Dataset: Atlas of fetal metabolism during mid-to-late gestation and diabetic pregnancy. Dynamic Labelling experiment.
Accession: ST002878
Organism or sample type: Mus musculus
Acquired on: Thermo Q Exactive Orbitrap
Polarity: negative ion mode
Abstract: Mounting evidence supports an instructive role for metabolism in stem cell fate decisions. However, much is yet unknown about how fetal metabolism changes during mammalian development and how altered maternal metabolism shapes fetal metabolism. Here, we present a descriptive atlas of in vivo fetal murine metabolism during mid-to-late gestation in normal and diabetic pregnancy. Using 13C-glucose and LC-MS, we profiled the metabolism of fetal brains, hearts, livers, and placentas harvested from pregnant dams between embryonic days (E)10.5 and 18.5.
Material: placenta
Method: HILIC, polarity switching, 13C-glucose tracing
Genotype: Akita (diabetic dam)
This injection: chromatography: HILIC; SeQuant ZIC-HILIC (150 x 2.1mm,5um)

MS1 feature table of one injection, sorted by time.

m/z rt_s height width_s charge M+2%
609.0085 540 1.6e5 17 1 -
447.0606 540 1.2e5 17 - -
282.0273 540 9.8e4 24 - -
402.0788 540 9.5e4 17 - -
630.9904 540 6.6e4 14 - -
728.9677 540 5.8e4 17 - -
603.0010 540 5.0e4 17 - -
304.0595 540 4.7e4 17 - -
386.0142 540 4.4e4 14 - -
283.5240 540 4.2e4 14 - -
469.0426 540 3.9e4 14 - -
750.9495 540 3.2e4 14 - -
593.0471 540 3.2e4 14 - -
826.9444 540 2.6e4 14 - -
624.9831 540 2.5e4 14 - -
294.0276 540 1.6e4 20 - -
72.9682 540 1.3e4 35 - -
203.1022 544 9.3e4 14 - -
772.2155 544 7.3e4 14 - -
387.1062 544 5.7e4 17 - -
258.9907 544 4.2e4 17 - -
431.0957 544 2.7e4 14 - -
269.2475 544 1.5e4 759 - -
116.9319 544 1.4e4 228 - -
166.0598 544 1.4e4 79 - -
282.0832 547 1.9e5 17 - -
536.0661 547 1.7e5 17 - -
482.0073 547 1.3e5 17 - -
209.0289 547 1.3e5 24 - -
503.9893 547 8.1e4 17 - -
440.0259 547 7.1e4 17 - -
525.9710 547 5.5e4 14 - -
200.9848 547 3.8e4 24 - -
460.0259 547 3.1e4 17 - -
267.5296 547 2.7e4 14 - -
406.0128 551 1.8e5 17 - -
150.0404 551 9.3e4 17 - -
281.0032 551 7.3e4 21 - -
427.9945 551 7.0e4 17 - -
362.0728 551 6.3e4 14 - -
362.0257 551 6.0e4 17 - -
378.9793 551 5.1e4 17 - -
400.0048 551 4.4e4 17 - -
362.0304 551 3.8e4 14 - -
263.0399 551 3.4e4 41 - -
547.9530 551 3.4e4 14 - -
356.9977 551 3.2e4 17 - -
421.9865 551 2.7e4 14 - -
362.0797 551 2.4e4 14 - -
168.9797 551 2.0e4 20 - -
149.0077 551 1.6e4 17 - -
199.0961 551 1.2e4 92 - -
172.9911 551 1.1e4 45 - -
125.0956 551 1.1e4 38 - -
277.1830 551 1.0e4 35 - -
265.0415 554 1.6e5 17 - -
383.9987 554 1.3e5 17 - -
198.9997 554 9.3e4 20 - -
349.0526 554 9.0e4 24 - -
336.9984 554 5.5e4 17 - -
262.0314 554 5.5e4 17 - -
138.9786 554 3.6e4 14 - -
414.9750 554 2.9e4 21 - -
212.9533 554 2.8e4 14 - -
160.9605 554 2.7e4 14 - -
259.0356 554 2.4e4 14 - -
307.9939 554 1.9e4 58 - -
357.1052 554 1.6e4 17 - -
290.0279 554 8.9e3 31 - -
145.0602 557 7.4e4 13 - -
174.0393 557 4.3e4 10 - -
625.9451 557 4.3e4 14 - -
357.0689 557 3.1e4 13 - -
373.0983 557 2.7e4 13 - -
298.0226 557 2.5e4 21 - -
145.0126 557 2.1e4 62 - -
118.9970 557 1.5e4 17 - -
140.9848 557 1.5e4 38 - -
307.1499 561 1.5e5 17 - -
323.0271 561 1.5e5 17 1 -
424.9752 561 1.2e5 17 - -
549.9498 561 1.0e5 17 - -
187.1073 561 5.2e4 17 - -
571.9315 561 4.3e4 14 - -
446.9570 561 4.1e4 14 - -
647.9270 561 3.8e4 17 - -
198.9351 561 3.5e4 65 - -
297.0690 561 3.3e4 14 - -
669.9085 561 3.2e4 14 - -
318.0929 561 2.9e4 14 - -
359.9876 561 2.8e4 14 - -
468.9387 561 2.7e4 14 - -
158.9234 561 2.4e4 14 - -
522.9509 561 1.9e4 14 - -
103.0021 561 1.7e4 45 - -
224.9144 564 1.0e5 69 - -
317.0976 564 8.3e4 14 - -
308.9771 564 7.2e4 18 - -
271.9990 564 6.5e4 14 - -
210.9999 564 5.4e4 18 - -
